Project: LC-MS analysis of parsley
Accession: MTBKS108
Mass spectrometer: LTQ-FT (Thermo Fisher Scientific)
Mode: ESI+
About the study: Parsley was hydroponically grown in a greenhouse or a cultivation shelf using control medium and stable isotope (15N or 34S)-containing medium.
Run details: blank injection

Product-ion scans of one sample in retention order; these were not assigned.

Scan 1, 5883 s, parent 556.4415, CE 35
| m/z | Int. |
| --- | --- |
| 177.094 | 3 |
| 265.172 | 2 |
| 309.246 | 3 |
| 327.275 | 3 |
| 353.152 | 3 |
| 371.353 | 100 |
| 509.483 | 6 |
| 510.430 | 4 |
| 537.991 | 8 |
| 539.226 | 32 |

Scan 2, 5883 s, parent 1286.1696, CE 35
| m/z | Int. |
| --- | --- |
| 1000.115 | 27 |
| 1075.434 | 70 |
| 1085.431 | 42 |
| 1136.772 | 29 |
| 1171.970 | 45 |
| 1195.807 | 75 |
| 1197.860 | 77 |
| 1230.019 | 49 |
| 1239.733 | 50 |
| 1256.228 | 100 |

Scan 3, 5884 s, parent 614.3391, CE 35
| m/z | Int. |
| --- | --- |
| 309.031 | 14 |
| 415.286 | 53 |
| 554.569 | 9 |
| 567.927 | 19 |
| 568.756 | 19 |
| 578.466 | 16 |
| 582.708 | 11 |
| 595.674 | 65 |
| 596.601 | 71 |
| 597.401 | 100 |

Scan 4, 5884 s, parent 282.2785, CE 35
| m/z | Int. |
| --- | --- |
| 95.088 | 5 |
| 109.072 | 5 |
| 135.077 | 5 |
| 137.168 | 5 |
| 149.078 | 11 |
| 163.114 | 8 |
| 177.140 | 6 |
| 247.244 | 100 |
| 265.228 | 100 |
| 266.205 | 5 |

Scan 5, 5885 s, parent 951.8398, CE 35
| m/z | Int. |
| --- | --- |
| 432.285 | 9 |
| 433.263 | 5 |
| 685.372 | 4 |
| 697.656 | 9 |
| 698.614 | 25 |
| 699.675 | 7 |
| 702.575 | 7 |
| 935.674 | 6 |
| 936.894 | 100 |
| 937.909 | 29 |

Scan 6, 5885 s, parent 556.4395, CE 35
| m/z | Int. |
| --- | --- |
| 176.968 | 3 |
| 283.191 | 3 |
| 327.373 | 4 |
| 371.251 | 100 |
| 509.528 | 2 |
| 510.685 | 2 |
| 513.784 | 2 |
| 537.756 | 2 |
| 538.444 | 10 |
| 539.345 | 29 |

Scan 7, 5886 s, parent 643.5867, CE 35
| m/z | Int. |
| --- | --- |
| 390.222 | 16 |
| 392.191 | 21 |
| 408.793 | 17 |
| 583.575 | 15 |
| 597.757 | 22 |
| 598.787 | 14 |
| 607.627 | 16 |
| 624.688 | 50 |
| 625.517 | 100 |
| 626.396 | 30 |

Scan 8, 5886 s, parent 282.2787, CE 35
| m/z | Int. |
| --- | --- |
| 109.002 | 5 |
| 122.996 | 5 |
| 135.079 | 9 |
| 149.116 | 8 |
| 163.125 | 8 |
| 177.174 | 6 |
| 247.203 | 91 |
| 264.202 | 7 |
| 265.230 | 100 |
| 266.124 | 5 |

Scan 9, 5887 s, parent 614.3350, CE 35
| m/z | Int. |
| --- | --- |
| 353.334 | 11 |
| 415.252 | 45 |
| 479.485 | 13 |
| 553.620 | 13 |
| 564.586 | 12 |
| 567.572 | 43 |
| 568.567 | 14 |
| 595.547 | 100 |
| 596.486 | 80 |
| 597.497 | 89 |

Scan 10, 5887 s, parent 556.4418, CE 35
| m/z | Int. |
| --- | --- |
| 177.038 | 2 |
| 283.189 | 3 |
| 371.293 | 100 |
| 509.508 | 4 |
| 510.453 | 3 |
| 537.504 | 2 |
| 538.718 | 21 |
| 539.395 | 18 |

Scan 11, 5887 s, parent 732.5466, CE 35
| m/z | Int. |
| --- | --- |
| 257.205 | 5 |
| 301.217 | 5 |
| 309.139 | 6 |
| 547.330 | 11 |
| 611.335 | 12 |
| 627.560 | 6 |
| 696.404 | 5 |
| 697.119 | 5 |
| 714.299 | 28 |
| 715.315 | 100 |

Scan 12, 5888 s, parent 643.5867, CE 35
| m/z | Int. |
| --- | --- |
| 312.346 | 13 |
| 389.185 | 19 |
| 390.296 | 14 |
| 391.294 | 16 |
| 392.440 | 16 |
| 433.215 | 13 |
| 597.533 | 12 |
| 624.722 | 39 |
| 625.421 | 100 |
| 626.510 | 15 |

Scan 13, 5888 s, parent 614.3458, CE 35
| m/z | Int. |
| --- | --- |
| 309.240 | 9 |
| 315.386 | 8 |
| 415.326 | 29 |
| 425.367 | 8 |
| 553.508 | 10 |
| 567.677 | 31 |
| 568.662 | 13 |
| 595.465 | 57 |
| 596.491 | 50 |
| 597.307 | 100 |

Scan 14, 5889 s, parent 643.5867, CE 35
| m/z | Int. |
| --- | --- |
| 331.324 | 15 |
| 340.374 | 16 |
| 459.369 | 78 |
| 585.180 | 17 |
| 595.326 | 28 |
| 598.421 | 17 |
| 608.458 | 17 |
| 625.972 | 51 |
| 626.779 | 100 |
| 627.496 | 85 |

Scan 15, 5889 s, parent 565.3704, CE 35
| m/z | Int. |
| --- | --- |
| 253.206 | 100 |
| 254.181 | 19 |
| 281.340 | 78 |
| 282.282 | 45 |
| 299.234 | 24 |
| 310.381 | 31 |
| 505.314 | 8 |
| 546.950 | 48 |
| 547.634 | 71 |
| 548.646 | 26 |

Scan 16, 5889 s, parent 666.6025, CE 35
| m/z | Int. |
| --- | --- |
| 254.817 | 14 |
| 283.186 | 25 |
| 358.965 | 14 |
| 371.065 | 29 |
| 389.375 | 14 |
| 406.214 | 27 |
| 623.437 | 52 |
| 650.118 | 100 |
| 650.796 | 64 |
| 651.398 | 32 |

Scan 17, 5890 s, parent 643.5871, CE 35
| m/z | Int. |
| --- | --- |
| 389.274 | 21 |
| 390.466 | 24 |
| 391.357 | 37 |
| 392.385 | 16 |
| 593.579 | 15 |
| 597.105 | 27 |
| 601.706 | 13 |
| 624.823 | 100 |
| 625.562 | 83 |
| 626.373 | 31 |

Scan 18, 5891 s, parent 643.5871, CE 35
| m/z | Int. |
| --- | --- |
| 389.303 | 14 |
| 390.764 | 18 |
| 459.408 | 80 |
| 523.114 | 12 |
| 558.400 | 14 |
| 584.461 | 13 |
| 585.511 | 14 |
| 625.749 | 25 |
| 626.533 | 63 |
| 627.362 | 100 |

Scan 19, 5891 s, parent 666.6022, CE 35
| m/z | Int. |
| --- | --- |
| 387.374 | 10 |
| 407.003 | 20 |
| 415.118 | 11 |
| 605.350 | 12 |
| 622.322 | 13 |
| 623.591 | 20 |
| 626.726 | 13 |
| 649.442 | 32 |
| 650.642 | 100 |
| 651.483 | 16 |

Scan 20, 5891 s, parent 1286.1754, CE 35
| m/z | Int. |
| --- | --- |
| 485.222 | 98 |
| 542.548 | 67 |
| 961.896 | 38 |
| 989.089 | 100 |
| 1000.362 | 38 |
| 1019.660 | 98 |
| 1158.050 | 74 |
| 1241.308 | 36 |
| 1269.500 | 29 |
| 1271.350 | 51 |

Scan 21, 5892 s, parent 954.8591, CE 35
| m/z | Int. |
| --- | --- |
| 654.606 | 4 |
| 685.681 | 5 |
| 698.584 | 8 |
| 699.664 | 19 |
| 700.804 | 4 |
| 703.600 | 5 |
| 832.094 | 4 |
| 936.262 | 4 |
| 937.897 | 100 |
| 939.001 | 31 |

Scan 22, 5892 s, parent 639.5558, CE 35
| m/z | Int. |
| --- | --- |
| 369.266 | 14 |
| 387.238 | 45 |
| 388.241 | 14 |
| 389.349 | 100 |
| 390.299 | 18 |
| 406.989 | 66 |
| 408.100 | 14 |
| 611.507 | 17 |
| 621.619 | 60 |
| 622.552 | 35 |

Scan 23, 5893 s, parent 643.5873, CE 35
| m/z | Int. |
| --- | --- |
| 273.224 | 17 |
| 459.465 | 43 |
| 581.234 | 16 |
| 585.787 | 13 |
| 597.898 | 14 |
| 603.162 | 17 |
| 609.158 | 38 |
| 625.763 | 33 |
| 626.483 | 69 |
| 627.342 | 100 |

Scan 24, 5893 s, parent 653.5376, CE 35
| m/z | Int. |
| --- | --- |
| 265.319 | 5 |
| 323.313 | 8 |
| 383.404 | 7 |
| 387.289 | 6 |
| 401.243 | 8 |
| 403.396 | 10 |
| 404.296 | 4 |
| 599.688 | 7 |
| 635.630 | 100 |
| 636.672 | 69 |

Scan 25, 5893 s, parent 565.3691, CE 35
| m/z | Int. |
| --- | --- |
| 237.086 | 4 |
| 253.051 | 100 |
| 254.150 | 17 |
| 282.323 | 37 |
| 295.063 | 14 |
| 519.613 | 7 |
| 529.463 | 5 |
| 546.513 | 21 |
| 547.556 | 84 |
| 548.567 | 23 |

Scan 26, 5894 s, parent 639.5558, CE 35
| m/z | Int. |
| --- | --- |
| 371.375 | 14 |
| 387.199 | 43 |
| 388.389 | 15 |
| 389.325 | 100 |
| 390.352 | 30 |
| 406.966 | 80 |
| 407.954 | 14 |
| 611.573 | 21 |
| 621.603 | 55 |
| 622.554 | 37 |

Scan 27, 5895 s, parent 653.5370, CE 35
| m/z | Int. |
| --- | --- |
| 265.075 | 5 |
| 323.158 | 8 |
| 383.331 | 5 |
| 387.277 | 8 |
| 389.441 | 4 |
| 401.337 | 8 |
| 403.414 | 13 |
| 599.692 | 5 |
| 635.031 | 38 |
| 635.647 | 100 |

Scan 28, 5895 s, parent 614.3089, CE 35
| m/z | Int. |
| --- | --- |
| 351.233 | 11 |
| 415.428 | 27 |
| 459.417 | 10 |
| 467.535 | 10 |
| 555.503 | 10 |
| 567.604 | 18 |
| 568.657 | 25 |
| 595.452 | 31 |
| 596.418 | 78 |
| 597.434 | 100 |

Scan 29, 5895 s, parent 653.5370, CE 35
| m/z | Int. |
| --- | --- |
| 324.389 | 7 |
| 327.302 | 4 |
| 383.381 | 7 |
| 401.350 | 7 |
| 403.398 | 11 |
| 404.440 | 5 |
| 443.480 | 5 |
| 599.672 | 8 |
| 635.637 | 100 |
| 636.663 | 52 |

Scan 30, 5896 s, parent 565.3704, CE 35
| m/z | Int. |
| --- | --- |
| 253.094 | 100 |
| 281.314 | 72 |
| 282.342 | 33 |
| 299.339 | 16 |
| 309.371 | 79 |
| 310.385 | 37 |
| 327.384 | 18 |
| 546.493 | 16 |
| 547.507 | 52 |
| 548.497 | 17 |
